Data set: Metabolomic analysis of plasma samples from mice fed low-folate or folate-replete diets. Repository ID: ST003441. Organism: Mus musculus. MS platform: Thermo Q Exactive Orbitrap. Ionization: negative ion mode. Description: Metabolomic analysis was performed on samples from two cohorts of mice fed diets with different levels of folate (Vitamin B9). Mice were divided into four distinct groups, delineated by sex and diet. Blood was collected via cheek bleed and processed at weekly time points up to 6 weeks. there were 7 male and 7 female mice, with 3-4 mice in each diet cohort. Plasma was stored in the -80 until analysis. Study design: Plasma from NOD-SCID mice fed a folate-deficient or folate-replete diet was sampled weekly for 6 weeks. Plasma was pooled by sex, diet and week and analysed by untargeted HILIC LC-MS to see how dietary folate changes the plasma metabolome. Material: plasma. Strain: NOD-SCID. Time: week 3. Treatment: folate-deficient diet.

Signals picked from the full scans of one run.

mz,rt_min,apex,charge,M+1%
259.076,8.05,5.2e4,-,-
360.012,8.07,3.1e5,-,-
148.992,8.07,8.6e4,-,-
417.189,8.07,5.7e4,-,-
437.989,8.07,5.5e4,-,-
242.052,8.07,5.1e4,-,-
221.013,8.07,4.3e4,-,-
215.033,8.09,3.2e5,-,-
313.069,8.09,3.2e5,1,16
438.986,8.09,2.0e5,1,26
205.053,8.09,4.8e4,-,-
125.025,8.09,4.0e4,-,-
113.025,8.11,2.8e5,-,-
282.034,8.11,1.8e5,-,-
251.078,8.11,1.8e5,-,-
143.035,8.11,1.1e5,-,-
217.030,8.11,1.1e5,-,-
153.017,8.11,9.1e4,-,-
301.105,8.11,7.1e4,-,-
473.240,8.11,4.7e4,-,-
287.002,8.11,4.2e4,-,-
71.014,8.13,1.4e5,-,-
320.080,8.13,4.3e4,-,-
137.987,8.15,8.1e4,-,-
276.055,8.15,5.7e4,-,-
516.963,8.15,4.2e4,-,-
203.093,8.15,4.2e4,-,-
177.077,8.15,4.1e4,-,-
132.031,8.17,2.8e5,-,-
342.121,8.17,2.1e5,-,-
146.083,8.17,8.9e4,-,-
352.148,8.17,6.0e4,-,-
329.125,8.17,5.8e4,-,-
114.020,8.17,5.2e4,-,-
347.059,8.17,3.9e4,-,-
220.083,8.19,2.2e5,-,-
206.047,8.19,1.2e5,-,-
201.125,8.19,6.8e4,-,-
195.075,8.19,6.5e4,-,-
184.062,8.19,5.2e4,-,-
324.083,8.19,3.9e4,-,-
102.056,8.21,2.9e5,-,-
175.062,8.21,2.1e5,-,-
344.103,8.21,1.9e5,-,-
194.940,8.21,8.0e4,-,-
188.940,8.21,5.5e4,-,-
171.078,8.21,4.1e4,-,-
162.961,8.23,7.8e4,-,-
358.881,8.23,7.0e4,-,-
204.031,8.23,6.7e4,-,-
170.053,8.23,5.4e4,-,-
204.914,8.23,4.5e4,-,-
290.089,8.23,4.1e4,-,-
338.005,8.25,2.8e5,1,12
122.968,8.25,8.2e4,-,-
186.021,8.25,7.7e4,-,-
166.035,8.25,6.3e4,-,-
228.932,8.25,6.1e4,-,-
415.982,8.25,4.6e4,-,-
351.067,8.25,4.4e4,-,-
386.973,8.25,4.3e4,-,-
264.920,8.25,3.9e4,-,-
287.053,8.27,4.0e5,-,-
111.020,8.27,1.9e5,-,-
100.041,8.27,4.2e4,-,-
124.015,8.29,1.0e5,-,-
320.896,8.29,4.9e4,-,-
214.073,8.31,1.2e5,-,-
167.011,8.31,8.5e4,-,-
359.099,8.31,6.8e4,-,-
354.050,8.31,5.2e4,-,-
255.954,8.31,4.0e4,-,-
167.014,8.33,2.0e5,-,-
167.029,8.33,1.7e5,-,-
173.082,8.33,1.1e5,-,-
966.911,8.33,9.9e4,-,-
338.052,8.33,7.7e4,-,-
267.097,8.33,6.8e4,-,-
229.072,8.33,6.1e4,-,-
288.056,8.33,4.7e4,-,-
195.051,8.35,3.8e5,1,8
152.996,8.35,9.3e4,-,-
359.049,8.35,8.2e4,-,-
369.030,8.35,7.2e4,-,-
133.015,8.35,7.0e4,-,-
201.077,8.35,6.6e4,-,-
183.016,8.35,5.5e4,-,-
207.002,8.35,5.5e4,-,-
243.019,8.35,5.5e4,-,-
139.027,8.35,5.1e4,-,-
413.144,8.35,4.4e4,-,-
444.961,8.35,4.4e4,-,-
400.092,8.35,4.3e4,-,-
299.026,8.35,4.2e4,-,-
168.019,8.37,4.9e5,-,-
182.032,8.37,2.3e5,-,-
124.015,8.37,1.4e5,-,-
378.110,8.37,9.9e4,-,-
379.031,8.37,5.6e4,-,-
204.977,8.37,5.4e4,-,-
379.014,8.37,5.1e4,-,-
986.691,8.37,4.9e4,-,-
169.850,8.39,3.4e5,-,-
347.048,8.39,2.7e5,-,-
167.852,8.39,2.3e5,-,-
211.002,8.39,2.0e5,-,-
413.072,8.39,1.8e5,-,-
807.019,8.39,1.6e5,-,-
888.224,8.39,1.1e5,-,-
888.323,8.39,7.9e4,-,-
739.766,8.39,6.1e4,-,-
332.126,8.41,2.2e5,1,14
179.019,8.41,1.5e5,-,-
888.023,8.41,1.2e5,-,-
807.384,8.41,1.1e5,-,-
331.054,8.41,8.9e4,-,-
986.914,8.41,8.3e4,-,-
166.964,8.41,8.1e4,-,-
352.657,8.41,7.9e4,-,-
171.848,8.41,7.9e4,-,-
165.006,8.41,7.8e4,-,-
333.070,8.41,7.6e4,-,-
167.080,8.41,7.5e4,-,-
146.025,8.41,6.5e4,-,-
363.023,8.41,6.4e4,-,-
308.707,8.41,5.7e4,-,-
739.681,8.41,5.5e4,-,-
135.025,8.41,5.3e4,-,-
284.984,8.41,4.5e4,-,-
267.748,8.41,4.3e4,-,-
191.057,8.41,4.3e4,-,-
270.946,8.43,4.3e5,-,-
272.944,8.43,4.3e5,1,10
337.064,8.43,2.7e5,-,-
222.765,8.43,2.7e5,-,-
334.993,8.43,2.5e5,-,-
224.763,8.43,2.2e5,-,-
167.030,8.43,1.7e5,-,-
220.767,8.43,1.3e5,-,-
887.923,8.43,1.0e5,-,-
346.163,8.43,9.7e4,-,-
346.081,8.43,8.3e4,-,-
306.707,8.43,7.0e4,-,-
299.013,8.43,7.0e4,-,-
226.762,8.43,6.8e4,-,-
986.802,8.43,6.2e4,-,-
807.474,8.43,6.0e4,-,-
327.058,8.43,5.9e4,-,-
268.930,8.43,5.8e4,-,-
216.998,8.43,4.4e4,-,-
163.025,8.44,2.8e5,-,-
125.900,8.44,2.5e5,-,-
97.004,8.44,2.4e5,-,-
325.041,8.44,1.9e5,-,-
368.126,8.44,1.8e5,-,-
315.057,8.44,1.7e5,-,-
262.729,8.44,1.4e5,-,-
807.200,8.44,1.4e5,-,-
103.004,8.44,1.2e5,-,-
127.898,8.44,1.1e5,-,-
394.959,8.44,9.4e4,-,-
182.811,8.44,8.6e4,-,-
350.658,8.44,6.8e4,-,-
157.012,8.44,6.3e4,-,-
354.656,8.44,5.9e4,-,-
308.996,8.44,5.9e4,-,-
548.151,8.44,5.1e4,-,-
353.037,8.44,4.2e4,-,-
203.056,8.44,4.1e4,-,-
176.818,8.46,4.9e5,-,-
316.982,8.46,4.9e5,1,14
246.948,8.46,3.2e5,-,-
248.946,8.46,3.1e5,-,-
322.084,8.46,2.7e5,-,-
258.733,8.46,2.3e5,-,-
75.009,8.46,1.9e5,-,-
293.050,8.46,1.8e5,-,-
324.099,8.46,1.7e5,-,-
211.787,8.46,1.7e5,-,-
238.008,8.46,1.7e5,-,-
257.734,8.46,1.2e5,-,-
255.823,8.46,1.0e5,-,-
257.820,8.46,9.6e4,-,-
259.732,8.46,9.5e4,-,-
256.736,8.46,8.3e4,-,-
333.996,8.46,7.5e4,-,-
260.943,8.46,6.0e4,-,-
309.064,8.46,5.8e4,-,-
258.945,8.46,5.6e4,-,-
313.024,8.46,5.3e4,-,-
306.679,8.46,4.9e4,-,-
261.730,8.46,4.5e4,-,-
310.706,8.46,4.2e4,-,-
216.781,8.48,4.7e5,-,-
213.785,8.48,3.5e5,-,-
180.813,8.48,3.4e5,-,-
260.731,8.48,2.3e5,-,-
215.782,8.48,2.0e5,-,-
888.123,8.48,1.2e5,-,-
315.985,8.48,1.2e5,-,-
